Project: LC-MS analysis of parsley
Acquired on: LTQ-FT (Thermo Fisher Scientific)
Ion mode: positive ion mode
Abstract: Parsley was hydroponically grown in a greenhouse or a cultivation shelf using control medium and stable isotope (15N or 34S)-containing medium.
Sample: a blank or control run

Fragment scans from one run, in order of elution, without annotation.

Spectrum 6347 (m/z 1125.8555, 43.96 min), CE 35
++++ [>50%]: 1094.5798, 1100.3759, 1018.3148
+++ [15-50%]: 1045.4342, 928.5640

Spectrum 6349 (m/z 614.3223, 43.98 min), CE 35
++++ [>50%]: 596.0320, 597.0320
+++ [15-50%]: 591.7405, 567.8223, 437.2707, 553.7836
++ [4-15%]: 413.7494, 287.1417, 346.0436, 551.4484, 331.1232, 324.1897, 190.9120, 605.4148, 398.9265, 226.1966, 462.4703, 195.0969, 587.0895, 339.0566, 570.2186, 568.7407, 392.9581, 411.3018, 573.1995, 281.2596, 561.6962, 597.6811

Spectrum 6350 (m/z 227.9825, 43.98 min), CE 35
++++ [>50%]: 186.9232

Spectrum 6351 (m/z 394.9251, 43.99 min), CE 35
++++ [>50%]: 377.2996
+++ [15-50%]: 376.3835, 353.7295, 352.2260, 339.0514, 349.3781
++ [4-15%]: 199.1674, 341.3885, 367.1517, 265.2463, 359.3668, 145.0666, 185.0620, 241.2060, 371.9038, 350.8713, 189.0848, 287.3363, 333.1482, 345.1838, 374.0210, 292.9756, 158.0893, 255.3037, 121.0317, 173.1234, 184.1258, 147.1212

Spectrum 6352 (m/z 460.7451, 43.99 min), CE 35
++++ [>50%]: 443.3854, 442.4961, 415.2998, 441.7655
+++ [15-50%]: 419.3034, 414.2976, 310.3287, 419.9463
++ [4-15%]: 418.6611, 431.3367, 406.0485, 386.2211, 424.7195, 371.8285, 318.3351, 354.3094, 378.9207, 355.2620, 364.7484, 444.1924, 177.2179, 178.1042, 357.2178, 440.1117, 428.3669, 396.3131, 425.3451, 388.0674

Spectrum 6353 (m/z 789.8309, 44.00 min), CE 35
++++ [>50%]: 405.7727
+++ [15-50%]: 744.6390, 772.0375, 748.9856, 604.1837, 478.0928
++ [4-15%]: 700.0341, 761.5397, 773.7316, 482.3282, 754.0608, 272.2919, 763.6793, 729.5820

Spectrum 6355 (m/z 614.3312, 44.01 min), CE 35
++++ [>50%]: 595.9972, 596.9046
+++ [15-50%]: 597.5294, 576.8979, 586.5621, 569.0617, 590.5750, 567.3469, 419.3334
++ [4-15%]: 523.0965, 443.2757, 201.1407, 460.3488, 393.2033, 573.0090, 330.9706, 475.6619, 605.8183, 569.8555, 525.7274, 578.2212, 540.1483, 565.3770, 280.9924, 587.2883, 588.7247, 509.2654, 499.1956

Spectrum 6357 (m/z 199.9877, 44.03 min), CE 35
++++ [>50%]: 158.9463

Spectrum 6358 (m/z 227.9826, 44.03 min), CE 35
++++ [>50%]: 186.8964
++ [4-15%]: 210.1872

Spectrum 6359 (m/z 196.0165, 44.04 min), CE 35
++++ [>50%]: 137.9746, 154.8611
+++ [15-50%]: 177.1865
++ [4-15%]: 178.0623, 138.9777, 153.0785, 151.9567, 135.0702, 110.0456, 113.0336, 124.0644

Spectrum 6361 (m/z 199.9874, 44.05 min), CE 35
++++ [>50%]: 158.8619

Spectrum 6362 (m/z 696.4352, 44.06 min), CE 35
++++ [>50%]: 679.4372
++ [4-15%]: 678.6690, 635.1910
+ [<4%]: 661.5759, 313.2971, 660.8802, 391.1066
